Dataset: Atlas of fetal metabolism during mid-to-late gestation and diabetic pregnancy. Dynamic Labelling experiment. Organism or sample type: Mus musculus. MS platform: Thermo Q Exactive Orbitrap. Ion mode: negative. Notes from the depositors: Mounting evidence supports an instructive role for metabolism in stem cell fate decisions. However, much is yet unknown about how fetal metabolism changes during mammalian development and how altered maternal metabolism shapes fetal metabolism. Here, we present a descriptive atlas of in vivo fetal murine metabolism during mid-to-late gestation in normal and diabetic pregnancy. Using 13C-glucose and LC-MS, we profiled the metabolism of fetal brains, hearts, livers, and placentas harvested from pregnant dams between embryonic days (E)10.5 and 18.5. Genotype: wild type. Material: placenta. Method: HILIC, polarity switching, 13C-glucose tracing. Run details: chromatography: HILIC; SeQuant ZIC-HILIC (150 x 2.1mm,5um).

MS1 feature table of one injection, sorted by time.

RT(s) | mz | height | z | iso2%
320 | 202.1184 | 1.0e4 | - | -
320 | 446.0958 | 1.0e4 | - | -
323 | 244.9048 | 1.3e5 | - | -
323 | 310.8766 | 1.0e5 | - | -
323 | 350.8689 | 8.1e4 | - | -
323 | 416.8405 | 6.9e4 | - | -
323 | 456.8329 | 2.7e4 | - | -
323 | 432.8141 | 2.5e4 | - | -
323 | 258.1814 | 2.4e4 | - | -
323 | 366.8425 | 2.2e4 | - | -
323 | 359.8693 | 2.2e4 | - | -
323 | 293.8978 | 2.1e4 | - | -
323 | 253.9052 | 2.0e4 | - | -
323 | 433.9477 | 1.8e4 | - | -
323 | 327.9842 | 1.8e4 | - | -
323 | 96.9868 | 1.7e4 | - | -
327 | 150.0407 | 9.3e4 | - | -
327 | 302.0057 | 9.1e4 | - | -
327 | 300.0079 | 8.7e4 | - | -
327 | 277.0855 | 7.6e4 | - | -
327 | 142.9158 | 6.6e4 | - | -
327 | 220.8861 | 3.0e4 | - | -
327 | 326.8504 | 2.9e4 | - | -
327 | 260.8789 | 2.5e4 | - | -
327 | 139.0322 | 2.2e4 | - | -
327 | 157.0969 | 1.6e4 | - | -
327 | 174.1122 | 1.5e4 | - | -
327 | 200.9406 | 1.2e4 | - | -
327 | 166.0624 | 1.2e4 | - | -
327 | 224.0818 | 1.1e4 | - | -
330 | 242.0400 | 1.1e5 | - | -
330 | 128.0702 | 9.0e4 | - | -
330 | 103.0023 | 7.8e4 | - | -
330 | 133.0128 | 7.0e4 | - | -
330 | 163.0234 | 5.5e4 | - | -
330 | 258.0142 | 4.6e4 | - | -
330 | 143.0448 | 4.1e4 | - | -
330 | 214.1073 | 3.7e4 | - | -
330 | 138.8739 | 3.0e4 | - | -
330 | 262.8712 | 2.7e4 | - | -
330 | 150.0005 | 1.1e4 | - | -
334 | 218.0214 | 1.7e5 | - | -
334 | 119.0488 | 8.4e4 | - | -
334 | 260.0062 | 8.2e4 | - | -
334 | 269.0538 | 6.6e4 | - | -
334 | 391.1532 | 5.8e4 | - | -
334 | 348.0857 | 5.2e4 | - | -
334 | 233.0768 | 4.4e4 | - | -
334 | 180.9249 | 4.1e4 | - | -
334 | 443.1227 | 4.0e4 | - | -
334 | 107.0488 | 3.1e4 | - | -
334 | 306.0755 | 2.6e4 | - | -
334 | 378.1040 | 2.2e4 | - | -
334 | 196.0731 | 2.2e4 | - | -
334 | 107.0430 | 1.3e4 | - | -
334 | 131.0699 | 1.1e4 | - | -
337 | 164.0373 | 1.3e5 | - | -
337 | 253.9983 | 7.1e4 | - | -
337 | 226.0380 | 6.8e4 | - | -
337 | 224.0118 | 5.7e4 | - | -
337 | 194.0671 | 5.6e4 | - | -
337 | 114.0183 | 4.1e4 | - | -
337 | 198.8911 | 3.9e4 | - | -
337 | 268.1043 | 2.3e4 | - | -
337 | 232.0928 | 1.6e4 | - | -
337 | 175.0119 | 1.4e4 | - | -
337 | 154.9972 | 1.1e4 | - | -
340 | 187.1075 | 1.4e5 | - | -
340 | 167.0112 | 1.1e5 | - | -
340 | 167.0255 | 9.1e4 | - | -
340 | 245.1133 | 9.0e4 | - | -
340 | 154.0165 | 7.9e4 | - | -
340 | 211.0825 | 4.2e4 | - | -
340 | 204.9757 | 3.9e4 | - | -
340 | 177.0392 | 3.6e4 | - | -
340 | 250.8339 | 3.1e4 | - | -
340 | 152.9944 | 2.2e4 | - | -
340 | 220.9918 | 2.2e4 | - | -
340 | 159.0761 | 2.1e4 | - | -
340 | 122.0345 | 1.1e4 | - | -
340 | 264.1596 | 9.6e3 | - | -
343 | 152.8822 | 1.6e5 | - | -
343 | 226.9757 | 1.4e5 | - | -
343 | 136.8902 | 1.0e5 | - | -
343 | 191.0548 | 8.9e4 | - | -
343 | 194.9845 | 8.7e4 | - | -
343 | 132.8664 | 8.4e4 | - | -
343 | 293.0482 | 7.9e4 | - | -
343 | 74.9605 | 5.8e4 | - | -
343 | 208.8441 | 5.7e4 | - | -
343 | 166.0119 | 5.4e4 | - | -
343 | 107.0349 | 4.2e4 | - | -
343 | 114.0501 | 2.8e4 | - | -
343 | 157.0103 | 2.8e4 | - | -
343 | 144.0287 | 2.1e4 | - | -
343 | 220.0065 | 2.1e4 | - | -
343 | 328.1673 | 1.6e4 | - | -
343 | 133.0505 | 1.3e4 | - | -
343 | 271.2271 | 9.9e3 | - | -
346 | 150.8852 | 1.6e5 | - | -
346 | 110.8975 | 1.6e5 | - | -
346 | 96.9207 | 1.6e5 | - | -
346 | 284.7739 | 1.4e5 | - | -
346 | 226.0113 | 1.4e5 | - | -
346 | 318.0599 | 1.2e5 | - | -
346 | 270.7971 | 1.2e5 | - | -
346 | 286.7711 | 1.1e5 | - | -
346 | 266.8027 | 1.1e5 | - | -
346 | 187.0365 | 9.6e4 | - | -
346 | 294.9923 | 8.5e4 | - | -
346 | 98.9654 | 8.5e4 | - | -
346 | 210.8411 | 8.3e4 | - | -
346 | 282.7769 | 8.0e4 | - | -
346 | 208.9334 | 7.3e4 | - | -
346 | 102.0182 | 7.3e4 | - | -
346 | 90.9344 | 7.0e4 | - | -
346 | 417.1785 | 6.4e4 | - | -
346 | 112.9865 | 6.1e4 | - | -
346 | 131.0448 | 5.7e4 | - | -
346 | 154.8793 | 5.4e4 | - | -
346 | 228.0079 | 4.9e4 | - | -
346 | 272.7942 | 4.8e4 | - | -
346 | 212.8382 | 4.7e4 | - | -
346 | 124.9866 | 4.4e4 | - | -
346 | 134.8638 | 4.3e4 | - | -
346 | 161.0441 | 4.1e4 | - | -
346 | 142.0495 | 4.1e4 | - | -
346 | 135.8933 | 3.9e4 | - | -
346 | 191.0661 | 3.8e4 | - | -
346 | 166.8593 | 3.5e4 | - | -
346 | 210.9304 | 3.1e4 | - | -
346 | 158.0809 | 2.9e4 | - | -
346 | 198.9531 | 2.8e4 | - | -
346 | 161.0076 | 2.7e4 | - | -
346 | 259.0583 | 2.7e4 | - | -
346 | 76.9575 | 2.6e4 | - | -
346 | 197.0920 | 2.5e4 | - | -
346 | 136.8617 | 2.4e4 | - | -
346 | 215.0547 | 2.3e4 | - | -
346 | 148.0502 | 2.2e4 | - | -
346 | 121.0505 | 2.1e4 | - | -
346 | 470.2238 | 2.0e4 | - | -
346 | 115.0512 | 1.8e4 | - | -
346 | 132.8988 | 1.7e4 | - | -
346 | 184.0602 | 1.6e4 | - | -
346 | 127.0135 | 1.3e4 | - | -
346 | 149.0594 | 1.0e4 | - | -
350 | 332.1242 | 5.1e4 | - | -
350 | 114.0505 | 3.6e4 | - | -
350 | 284.1243 | 1.6e4 | - | -
350 | 134.9242 | 1.4e4 | - | -
353 | 267.0244 | 5.6e4 | - | -
353 | 144.0652 | 3.9e4 | - | -
353 | 304.0655 | 3.6e4 | - | -
356 | 122.9661 | 1.5e5 | - | -
356 | 140.9767 | 9.2e4 | - | -
356 | 172.9565 | 5.8e4 | - | -
356 | 383.1130 | 5.4e4 | - | -
356 | 222.8842 | 3.4e4 | - | -
356 | 200.9407 | 3.4e4 | - | -
356 | 357.1403 | 2.4e4 | - | -
356 | 140.9381 | 1.6e4 | - | -
360 | 344.8996 | 6.5e4 | - | -
360 | 193.0705 | 6.5e4 | - | -
360 | 328.9258 | 6.4e4 | - | -
360 | 262.9542 | 6.4e4 | - | -
360 | 195.0735 | 5.8e4 | - | -
360 | 154.9459 | 4.6e4 | - | -
360 | 246.9801 | 4.5e4 | - | -
360 | 202.0822 | 3.3e4 | - | -
360 | 258.0281 | 3.0e4 | - | -
360 | 198.9908 | 2.1e4 | - | -
360 | 137.0344 | 1.7e4 | - | -
360 | 94.9761 | 1.2e4 | - | -
363 | 209.0290 | 1.6e5 | - | -
363 | 346.9750 | 5.6e4 | - | -
363 | 343.1133 | 4.7e4 | - | -
363 | 362.9490 | 4.6e4 | - | -
363 | 320.0910 | 4.2e4 | - | -
363 | 158.9815 | 4.0e4 | - | -
363 | 72.9917 | 3.7e4 | - | -
363 | 244.9437 | 3.2e4 | - | -
363 | 278.9282 | 3.2e4 | - | -
363 | 227.1025 | 2.8e4 | - | -
363 | 234.0609 | 1.9e4 | - | -
363 | 130.0131 | 1.9e4 | - | -
363 | 272.0534 | 1.4e4 | - | -
366 | 196.0731 | 8.3e4 | - | -
366 | 330.0599 | 5.4e4 | - | -
366 | 224.9983 | 4.9e4 | - | -
366 | 201.1232 | 4.3e4 | - | -
366 | 290.0674 | 4.3e4 | - | -
366 | 161.0554 | 4.2e4 | - | -
366 | 206.0293 | 4.2e4 | - | -
366 | 218.0771 | 3.1e4 | - | -
366 | 259.1038 | 2.8e4 | - | -
366 | 88.0026 | 2.8e4 | - | -
369 | 197.0209 | 1.6e5 | - | -
369 | 116.0339 | 1.6e5 | - | -
369 | 139.0361 | 1.6e5 | - | -
